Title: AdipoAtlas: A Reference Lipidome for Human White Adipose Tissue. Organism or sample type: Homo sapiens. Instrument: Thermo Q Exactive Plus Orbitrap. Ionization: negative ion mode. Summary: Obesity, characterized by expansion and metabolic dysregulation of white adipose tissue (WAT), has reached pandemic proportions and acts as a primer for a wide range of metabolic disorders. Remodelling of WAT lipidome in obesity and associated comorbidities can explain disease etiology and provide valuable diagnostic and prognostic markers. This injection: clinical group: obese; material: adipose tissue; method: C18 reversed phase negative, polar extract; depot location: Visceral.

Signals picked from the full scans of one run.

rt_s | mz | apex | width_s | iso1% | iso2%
1140 | 626.528 | 1.5e5 | 9 | - | -
1140 | 794.570 | 9.3e4 | 11 | 56 | -
1140 | 653.547 | 4.5e4 | 10 | 46 | -
1140 | 430.928 | 3.7e4 | 21 | - | -
1140 | 620.562 | 4.6e4 | 10 | 49 | -
1140 | 863.522 | 4.3e4 | 9 | - | -
1141 | 134.865 | 8.6e5 | 4 | - | -
1142 | 1059.622 | 4.5e4 | 12 | 63 | 23
1142 | 160.976 | 1.0e5 | 10 | - | -
1143 | 158.978 | 6.8e5 | 20 | - | -
1143 | 640.552 | 4.0e4 | 11 | - | -
1143 | 923.647 | 2.6e5 | 12 | 53 | 18
1143 | 991.634 | 1.1e5 | 11 | 55 | 15
1143 | 748.528 | 8.5e4 | 10 | 43 | -
1143 | 800.581 | 8.2e4 | 11 | 51 | -
1143 | 966.695 | 5.2e4 | 10 | 66 | 31
1145 | 722.513 | 1.8e5 | 9 | - | -
1145 | 134.865 | 7.3e5 | 7 | - | -
1145 | 858.668 | 4.6e4 | 11 | - | -
1147 | 940.680 | 1.1e5 | 9 | 64 | 20
1147 | 723.516 | 8.0e4 | 10 | - | -
1147 | 793.599 | 4.8e4 | 14 | - | -
1148 | 871.615 | 4.4e5 | 14 | 46 | 14
1148 | 858.623 | 1.6e5 | 17 | 56 | 17
1148 | 816.613 | 1.4e5 | 19 | - | -
1148 | 939.603 | 1.3e5 | 16 | 55 | 19
1148 | 608.562 | 7.3e4 | 10 | 24 | -
1148 | 1007.590 | 5.3e4 | 12 | 48 | 18
1148 | 743.604 | 5.2e4 | 13 | 56 | -
1148 | 776.560 | 4.9e4 | 10 | - | -
1149 | 226.966 | 1.7e5 | 4 | - | -
1152 | 852.657 | 3.6e4 | 11 | - | -
1153 | 902.601 | 8.6e4 | 19 | - | -
1153 | 609.556 | 7.8e4 | 11 | 46 | -
1153 | 820.548 | 3.8e4 | 11 | 47 | -
1153 | 970.588 | 3.7e4 | 19 | - | -
1154 | 806.592 | 7.9e5 | 16 | 42 | 12
1154 | 900.594 | 6.0e5 | 19 | - | -
1154 | 752.560 | 2.6e5 | 12 | 54 | 13
1154 | 226.966 | 1.7e5 | 2 | - | -
1154 | 822.579 | 5.8e4 | 19 | 59 | -
1154 | 239.059 | 5.5e4 | 10 | - | -
1154 | 313.078 | 5.2e4 | 7 | - | -
1154 | 875.582 | 6.1e4 | 16 | - | -
1155 | 962.564 | 4.0e4 | 20 | - | -
1156 | 135.010 | 6.7e4 | 65 | - | -
1156 | 899.637 | 3.6e4 | 12 | 32 | -
1156 | 901.598 | 3.2e5 | 19 | - | -
1156 | 968.582 | 1.8e5 | 22 | 56 | -
1156 | 874.579 | 9.9e4 | 20 | - | -
1156 | 942.566 | 3.7e4 | 20 | - | -
1157 | 744.555 | 9.6e5 | 10 | 43 | -
1157 | 897.631 | 2.1e5 | 18 | - | -
1157 | 801.629 | 8.6e4 | 10 | 30 | -
1157 | 1036.569 | 7.9e4 | 26 | - | -
1157 | 612.557 | 6.9e4 | 10 | - | -
1157 | 813.546 | 5.4e4 | 10 | - | -
1157 | 714.544 | 6.1e4 | 11 | 41 | -
1159 | 800.626 | 1.4e5 | 10 | - | -
1159 | 812.542 | 1.3e5 | 10 | - | -
1159 | 898.635 | 1.1e5 | 18 | - | -
1159 | 965.618 | 7.5e4 | 21 | 63 | -
1159 | 698.513 | 6.7e4 | 9 | 45 | -
1159 | 880.529 | 4.3e4 | 13 | 61 | -
1160 | 746.561 | 1.0e5 | 11 | - | -
1161 | 134.865 | 7.4e5 | 2 | - | -
1162 | 160.976 | 9.9e4 | 13 | - | -
1165 | 676.588 | 9.0e4 | 21 | 47 | -
1165 | 115.021 | 9.0e4 | 48 | - | -
1165 | 826.641 | 5.9e4 | 9 | 48 | -
1165 | 1037.572 | 4.1e4 | 22 | - | -
1165 | 134.865 | 7.8e5 | 3 | - | -
1165 | 206.972 | 2.7e5 | 21 | - | -
1166 | 256.955 | 5.9e4 | 48 | - | -
1166 | 105.017 | 7.7e4 | 46 | - | -
1167 | 160.976 | 1.2e5 | 4 | - | -
1168 | 160.976 | 1.3e5 | 3 | - | -
1171 | 624.557 | 2.3e5 | 10 | 39 | -
1171 | 100.905 | 1.8e5 | 317 | - | -
1171 | 779.579 | 1.2e5 | 10 | 24 | -
1172 | 316.948 | 9.6e5 | 11 | - | -
1173 | 778.575 | 2.2e5 | 11 | - | -
1174 | 846.563 | 4.1e4 | 11 | 62 | -
1174 | 158.978 | 9.6e5 | 18 | - | -
1174 | 648.594 | 6.9e4 | 15 | - | -
1174 | 875.686 | 6.1e4 | 18 | - | -
1175 | 115.921 | 4.3e5 | 29 | - | -
1175 | 709.543 | 1.3e5 | 14 | 42 | 17
1175 | 116.921 | 5.5e4 | 21 | - | -
1175 | 651.576 | 5.2e4 | 10 | - | -
1175 | 716.523 | 5.1e4 | 10 | 50 | -
1175 | 101.934 | 4.1e4 | 19 | - | -
1176 | 159.975 | 6.6e4 | 27 | - | -
1176 | 629.492 | 4.7e4 | 9 | - | -
1176 | 639.520 | 5.0e4 | 10 | - | -
1176 | 243.947 | 4.5e4 | 37 | - | -
1177 | 158.978 | 9.9e5 | 3 | - | -
1177 | 158.975 | 5.7e5 | 3 | - | -
1178 | 100.933 | 2.8e5 | 28 | - | -
1178 | 665.536 | 3.7e4 | 10 | 52 | -
1178 | 650.573 | 1.0e5 | 11 | - | -
1178 | 655.507 | 5.4e4 | 10 | 51 | 102
1178 | 872.683 | 3.8e4 | 10 | - | -
1179 | 296.951 | 4.1e4 | 36 | - | -
1179 | 683.527 | 3.2e5 | 15 | 40 | 11
1179 | 160.976 | 1.6e5 | 26 | - | -
1179 | 712.553 | 1.0e5 | 13 | 42 | -
1179 | 766.539 | 8.6e4 | 10 | 42 | -
1179 | 658.517 | 6.6e4 | 11 | - | -
1179 | 288.936 | 6.6e4 | 38 | - | -
1179 | 984.706 | 5.3e4 | 10 | 71 | -
1179 | 394.892 | 4.0e4 | 29 | - | -
1180 | 378.918 | 5.9e5 | 37 | - | -
1180 | 108.935 | 1.8e5 | 348 | - | -
1180 | 453.926 | 4.2e4 | 32 | - | -
1180 | 310.931 | 5.1e5 | 39 | - | -
1180 | 596.562 | 1.2e5 | 10 | 39 | 9
1180 | 527.447 | 1.0e5 | 9 | 38 | -
1180 | 682.531 | 8.8e4 | 13 | - | -
1180 | 805.645 | 8.4e4 | 13 | - | -
1180 | 385.939 | 6.0e4 | 29 | - | -
1180 | 1178.777 | 4.5e4 | 9 | - | -
1180 | 112.987 | 3.6e4 | 12 | - | -
1181 | 249.964 | 7.5e4 | 38 | - | -
1181 | 508.876 | 6.7e4 | 32 | - | -
1182 | 363.942 | 4.0e4 | 25 | - | -
1182 | 254.917 | 1.3e5 | 38 | - | -
1182 | 430.928 | 9.1e4 | 33 | 16 | -
1182 | 304.914 | 9.0e4 | 43 | - | -
1182 | 102.902 | 8.2e4 | 342 | - | -
1182 | 390.892 | 6.4e4 | 35 | - | -
1182 | 458.879 | 4.8e4 | 27 | - | -
1182 | 372.901 | 4.8e4 | 36 | - | -
1182 | 379.922 | 4.1e4 | 36 | - | -
1183 | 384.935 | 6.9e5 | 35 | - | -
1183 | 520.910 | 2.9e5 | 31 | - | -
1183 | 588.898 | 1.8e5 | 26 | - | -
1183 | 639.568 | 1.0e5 | 10 | 55 | 12
1183 | 650.868 | 8.7e4 | 31 | - | -
1183 | 656.885 | 8.0e4 | 24 | - | -
1183 | 240.929 | 7.6e4 | 33 | - | -
1183 | 436.877 | 5.6e4 | 22 | - | -
1183 | 402.885 | 5.1e4 | 39 | - | -
1183 | 504.864 | 4.4e4 | 23 | - | -
1183 | 452.923 | 5.3e5 | 32 | - | -
1183 | 612.549 | 4.2e5 | 10 | 35 | 28
1183 | 446.906 | 3.2e5 | 35 | - | -
1183 | 362.941 | 3.1e5 | 37 | - | -
1183 | 514.893 | 2.6e5 | 32 | - | -
1183 | 102.957 | 2.6e5 | 40 | - | -
1183 | 674.609 | 1.2e5 | 21 | 46 | 13
1183 | 442.894 | 9.8e4 | 33 | - | -
1183 | 440.889 | 7.6e4 | 36 | - | -
1183 | 718.855 | 6.4e4 | 17 | - | -
1183 | 576.864 | 6.3e4 | 24 | - | -
1183 | 332.922 | 5.6e4 | 36 | - | -
1183 | 400.909 | 5.5e4 | 33 | - | -
1183 | 566.903 | 5.1e4 | 24 | - | -
1183 | 170.944 | 5.0e4 | 35 | - | -
1183 | 498.916 | 4.8e4 | 25 | - | -
1183 | 191.946 | 4.2e4 | 38 | - | -
1183 | 424.911 | 4.1e4 | 31 | - | -
1183 | 210.884 | 4.1e4 | 29 | - | -
1183 | 148.950 | 4.0e4 | 33 | - | -
1183 | 604.872 | 3.8e4 | 14 | - | -
1183 | 492.899 | 3.7e4 | 33 | - | -
1184 | 238.932 | 2.0e5 | 37 | - | -
1184 | 232.915 | 6.0e4 | 37 | - | -
1184 | 333.938 | 4.8e4 | 30 | - | -
1184 | 724.872 | 4.4e4 | 12 | - | -
1184 | 806.648 | 3.8e4 | 12 | 40 | -
1184 | 100.904 | 1.3e5 | 310 | - | -
1184 | 322.904 | 9.9e4 | 34 | - | -
1184 | 308.916 | 7.2e4 | 36 | - | -
1185 | 468.896 | 6.3e4 | 32 | - | -
1185 | 376.903 | 4.1e4 | 24 | - | -
1185 | 625.587 | 4.0e4 | 9 | - | -
1185 | 306.919 | 2.1e5 | 37 | - | -
1185 | 374.906 | 1.3e5 | 36 | - | -
1185 | 510.881 | 7.5e4 | 24 | - | -
1185 | 300.902 | 6.0e4 | 36 | - | -
1185 | 644.851 | 4.3e4 | 11 | - | -
1185 | 264.934 | 3.7e4 | 33 | - | -
1186 | 582.881 | 1.6e5 | 32 | - | -
1186 | 104.954 | 9.8e4 | 36 | - | -
1186 | 368.889 | 8.1e4 | 35 | - | -
1186 | 578.869 | 5.4e4 | 23 | - | -
1186 | 364.938 | 4.9e4 | 35 | - | -
1186 | 166.924 | 4.3e4 | 37 | - | -
1186 | 444.891 | 3.7e4 | 25 | - | -
1189 | 953.618 | 5.7e4 | 15 | - | -
1189 | 886.635 | 5.6e4 | 20 | - | -
1189 | 1263.830 | 5.1e4 | 10 | - | -
1191 | 664.589 | 6.9e5 | 10 | 44 | 10
1191 | 817.644 | 5.9e5 | 18 | 49 | 13
1191 | 146.961 | 2.0e5 | 57 | - | -
1191 | 796.547 | 1.8e5 | 10 | - | -
1191 | 885.631 | 1.3e5 | 17 | - | -
1191 | 1152.762 | 9.0e4 | 10 | 76 | 28
1191 | 779.579 | 5.0e4 | 11 | - | -
1191 | 932.522 | 4.9e4 | 10 | - | -
1192 | 728.560 | 8.6e5 | 11 | 50 | -
1192 | 1016.725 | 1.8e5 | 9 | 60 | 19
1192 | 654.560 | 1.4e5 | 9 | - | -
1192 | 845.666 | 9.0e4 | 15 | 56 | 21
1192 | 864.534 | 6.8e4 | 12 | - | -
1192 | 742.539 | 4.2e4 | 10 | 52 | -
1192 | 656.556 | 3.9e4 | 9 | 54 | -
1192 | 134.865 | 1.1e6 | 8 | - | -
1192 | 911.647 | 1.3e5 | 16 | 56 | -
1192 | 814.641 | 4.3e4 | 7 | 53 | -
1192 | 750.544 | 4.1e4 | 8 | 46 | -
1193 | 239.060 | 3.7e4 | 8 | - | -
1193 | 702.544 | 4.4e4 | 9 | - | -
1194 | 843.659 | 5.5e5 | 17 | 55 | -
1194 | 730.566 | 1.0e5 | 9 | - | -
1194 | 778.576 | 9.0e4 | 10 | - | -
1194 | 797.551 | 8.3e4 | 10 | - | -
1194 | 1084.712 | 4.9e4 | 9 | - | -
1194 | 884.600 | 4.1e4 | 13 | - | -
1195 | 865.538 | 4.0e4 | 8 | - | -
1196 | 680.575 | 7.1e5 | 10 | 48 | 30
1196 | 692.611 | 4.6e5 | 11 | 19 | -
1196 | 707.594 | 2.2e5 | 11 | 48 | 13
1196 | 979.634 | 6.3e4 | 17 | - | -
1196 | 758.591 | 8.6e4 | 12 | 63 | 18
1196 | 536.884 | 4.9e4 | 23 | - | -
1197 | 716.600 | 8.7e4 | 11 | 52 | -
1197 | 644.596 | 6.1e4 | 10 | 52 | -
1198 | 683.575 | 1.1e5 | 10 | - | -
1199 | 134.865 | 1.0e6 | 11 | - | -
1200 | 816.612 | 1.9e5 | 18 | 46 | -
1200 | 629.547 | 8.7e4 | 10 | - | -
1201 | 630.540 | 5.5e4 | 11 | - | -
1201 | 754.575 | 4.1e4 | 15 | - | -
1201 | 1197.611 | 4.0e4 | 17 | 49 | -
1205 | 797.651 | 9.3e4 | 13 | - | -
1206 | 925.662 | 1.0e6 | 18 | 54 | 14
1206 | 993.650 | 4.0e5 | 18 | 45 | 15
1206 | 628.544 | 1.9e5 | 11 | - | -
1206 | 1061.637 | 1.7e5 | 17 | 48 | 16
1206 | 655.563 | 1.5e5 | 13 | 20 | -
1206 | 990.709 | 1.1e5 | 9 | 61 | 20
1206 | 818.628 | 8.7e4 | 29 | 60 | -
1206 | 1129.624 | 7.7e4 | 18 | 68 | -
1206 | 915.634 | 6.1e4 | 17 | 67 | 42
1206 | 1055.620 | 5.7e4 | 13 | 44 | -
1206 | 102.854 | 4.6e4 | 15 | - | -
1206 | 847.646 | 1.0e5 | 18 | 68 | 27
1206 | 987.633 | 5.9e4 | 14 | 64 | -
1208 | 798.654 | 5.6e4 | 13 | 42 | -
1209 | 654.560 | 2.4e5 | 12 | - | -
1210 | 732.576 | 6.7e4 | 9 | - | -
1210 | 968.711 | 9.7e4 | 11 | 67 | -
1210 | 648.593 | 5.8e4 | 12 | - | -
1211 | 750.544 | 1.3e5 | 12 | - | -
1211 | 700.528 | 7.0e4 | 12 | - | -
1211 | 690.586 | 4.2e4 | 10 | - | -
1212 | 656.555 | 6.8e4 | 11 | 48 | -
1212 | 854.672 | 2.2e5 | 11 | 54 | 18
1212 | 751.547 | 6.7e4 | 11 | - | -
1212 | 922.660 | 4.5e4 | 9 | - | -
1215 | 158.978 | 8.8e5 | 15 | - | -
1215 | 160.976 | 1.4e5 | 24 | - | -
1215 | 792.612 | 7.6e4 | 15 | - | -
1215 | 134.865 | 8.9e5 | 13 | - | -
1215 | 637.597 | 9.4e4 | 9 | 20 | -
1215 | 883.691 | 4.2e4 | 11 | 60 | -
1216 | 206.972 | 2.7e5 | 246 | - | -
1217 | 636.593 | 1.8e5 | 10 | - | -
1217 | 692.621 | 4.2e4 | 12 | - | -
1218 | 146.961 | 2.0e5 | 16 | - | -
1220 | 1029.604 | 4.2e4 | 18 | - | -
1221 | 900.650 | 4.6e5 | 18 | - | -
1221 | 968.637 | 1.6e5 | 20 | - | -
1221 | 821.631 | 9.6e4 | 17 | 52 | -
1221 | 710.630 | 8.4e4 | 12 | 44 | -
1221 | 726.544 | 5.2e4 | 11 | - | -
1221 | 662.609 | 4.4e4 | 11 | 52 | -
1222 | 889.618 | 6.3e4 | 18 | - | -
1222 | 969.640 | 5.6e4 | 19 | - | -
1222 | 772.638 | 5.0e4 | 12 | 35 | -
1224 | 899.647 | 9.0e5 | 18 | - | -
1224 | 828.657 | 5.2e5 | 9 | 50 | 16
1224 | 678.604 | 4.6e5 | 9 | 45 | 12
1224 | 967.634 | 3.3e5 | 18 | - | -
1224 | 1035.621 | 1.5e5 | 18 | 52 | 19
1224 | 901.653 | 1.4e5 | 17 | 20 | -
1224 | 771.635 | 9.5e4 | 16 | - | -
1224 | 115.021 | 8.5e4 | 57 | 14 | -
1224 | 896.644 | 7.6e4 | 11 | 61 | -
1224 | 1103.609 | 6.8e4 | 26 | 60 | -
1224 | 860.638 | 5.5e4 | 19 | 55 | -
1224 | 961.617 | 5.3e4 | 18 | - | -
1224 | 640.589 | 5.2e4 | 9 | 51 | -
1225 | 134.865 | 9.0e5 | 7 | - | -
1225 | 871.691 | 1.3e5 | 15 | 55 | -
1226 | 704.620 | 1.4e5 | 11 | - | -
1229 | 239.059 | 4.5e4 | 9 | - | -
1229 | 705.623 | 8.0e4 | 9 | - | -
1230 | 684.615 | 3.9e4 | 11 | 44 | -
1231 | 160.976 | 1.5e5 | 12 | - | -
1231 | 134.865 | 9.6e5 | 10 | - | -
1231 | 1092.769 | 4.2e4 | 20 | 88 | 37
1234 | 112.987 | 5.6e4 | 22 | - | -
1237 | 158.978 | 1.1e6 | 15 | - | -
1237 | 652.589 | 4.7e5 | 10 | 43 | 11
1237 | 1004.725 | 3.7e4 | 10 | 57 | -
1237 | 666.596 | 2.7e5 | 9 | - | -
1237 | 642.560 | 9.5e4 | 9 | 36 | -
1237 | 860.696 | 8.2e4 | 16 | 27 | -
1237 | 668.593 | 7.7e4 | 9 | 44 | -
1237 | 744.555 | 5.4e4 | 9 | 42 | -
1237 | 720.632 | 3.8e4 | 10 | - | -
1238 | 112.987 | 4.0e4 | 9 | - | -
1239 | 160.976 | 1.6e5 | 7 | - | -
1239 | 693.614 | 7.1e4 | 9 | - | -
1240 | 146.961 | 2.3e5 | 32 | - | -
1241 | 134.865 | 1.1e6 | 9 | - | -
1242 | 668.576 | 2.8e5 | 10 | 48 | 25
1242 | 695.594 | 9.3e4 | 9 | 46 | -
1245 | 160.976 | 1.7e5 | 6 | - | -
1245 | 694.617 | 4.7e4 | 16 | 49 | -
1245 | 711.558 | 5.9e4 | 9 | 46 | -
1247 | 624.594 | 1.1e5 | 10 | 48 | -
1248 | 640.580 | 4.2e5 | 9 | 44 | 33
1248 | 667.599 | 1.7e5 | 11 | 42 | 8
1249 | 134.865 | 1.1e6 | 5 | - | -
1250 | 160.976 | 1.5e5 | 5 | - | -
1251 | 834.680 | 8.2e4 | 11 | - | -
1251 | 1181.797 | 4.0e4 | 10 | 63 | -
1253 | 1180.793 | 5.6e4 | 11 | - | -
1253 | 756.591 | 4.9e4 | 13 | - | -
1254 | 685.591 | 1.0e5 | 11 | - | -
1254 | 718.616 | 9.0e4 | 10 | 54 | -
1254 | 695.630 | 8.4e4 | 10 | - | -
1254 | 761.611 | 4.9e4 | 10 | - | -
1255 | 1185.611 | 3.7e4 | 15 | - | -
1255 | 710.613 | 1.1e5 | 11 | 31 | -
1255 | 646.612 | 5.4e4 | 9 | - | -
1255 | 835.646 | 4.2e4 | 10 | - | -
1256 | 682.591 | 7.6e5 | 11 | - | -
1256 | 684.586 | 2.2e5 | 11 | - | -
1256 | 847.682 | 2.2e5 | 17 | - | -
1256 | 760.607 | 8.7e4 | 10 | - | -
1256 | 910.660 | 3.7e4 | 11 | - | -
1256 | 842.672 | 1.6e5 | 11 | 56 | -
1257 | 982.653 | 1.0e5 | 17 | 31 | -
1257 | 176.952 | 3.9e4 | 118 | - | -
1258 | 846.678 | 7.3e5 | 17 | - | -
1258 | 981.650 | 1.7e5 | 18 | - | -
1258 | 718.635 | 5.8e4 | 10 | - | -
1258 | 1117.624 | 5.4e4 | 17 | - | -
1258 | 848.685 | 4.3e4 | 13 | - | -
1259 | 913.663 | 3.5e5 | 17 | 55 | 14
1259 | 160.976 | 1.6e5 | 7 | - | -
1259 | 1106.785 | 1.1e5 | 12 | - | -
1259 | 1049.637 | 1.0e5 | 13 | - | -
1259 | 157.872 | 3.9e4 | 172 | - | -
1261 | 112.987 | 4.3e4 | 12 | - | -
1262 | 1107.788 | 7.4e4 | 11 | - | -
1262 | 1050.641 | 5.2e4 | 17 | - | -
1262 | 1047.759 | 4.0e4 | 23 | - | -
1262 | 112.987 | 5.4e4 | 20 | - | -
1263 | 160.976 | 1.6e5 | 6 | - | -
1263 | 239.060 | 3.8e4 | 10 | - | -
1265 | 656.575 | 4.9e5 | 12 | - | -
1265 | 668.611 | 2.4e5 | 12 | - | -
1265 | 1018.741 | 8.3e4 | 10 | 58 | -
1265 | 690.640 | 6.3e4 | 9 | 41 | -
1265 | 734.591 | 5.7e4 | 11 | - | -
1265 | 692.602 | 3.9e4 | 7 | - | -
1265 | 620.597 | 3.8e4 | 12 | - | -
1266 | 659.575 | 7.4e4 | 11 | - | -
1266 | 669.614 | 4.2e4 | 10 | - | -
1267 | 667.608 | 9.9e5 | 12 | - | -
1267 | 684.599 | 8.2e4 | 13 | - | -
1267 | 160.976 | 1.6e5 | 4 | - | -
1267 | 248.900 | 3.7e4 | 100 | - | -
1268 | 657.579 | 2.1e5 | 12 | - | -
1268 | 384.875 | 4.3e4 | 47 | - | -
1269 | 706.635 | 1.6e5 | 10 | 46 | -
1269 | 658.571 | 1.5e5 | 11 | - | -
1269 | 728.560 | 4.2e4 | 11 | - | -
1270 | 684.586 | 1.7e5 | 11 | - | -
1270 | 644.851 | 5.0e4 | 23 | - | -
1270 | 683.594 | 4.6e5 | 12 | - | -
1271 | 718.616 | 7.7e4 | 11 | 66 | -
1271 | 806.597 | 5.2e4 | 12 | 70 | -
1272 | 682.591 | 7.4e5 | 11 | - | -
1272 | 709.610 | 2.6e5 | 10 | 47 | -
1272 | 685.590 | 9.7e4 | 10 | 23 | -
1272 | 646.612 | 4.4e4 | 7 | 45 | -
1272 | 588.837 | 4.0e4 | 12 | - | -
1272 | 583.884 | 3.8e4 | 13 | - | -
1272 | 646.856 | 7.9e4 | 18 | - | -
1272 | 440.889 | 7.8e4 | 55 | - | -
1272 | 508.876 | 7.6e4 | 50 | - | -
1272 | 469.913 | 4.8e4 | 27 | - | -
1272 | 506.861 | 4.2e4 | 14 | - | -
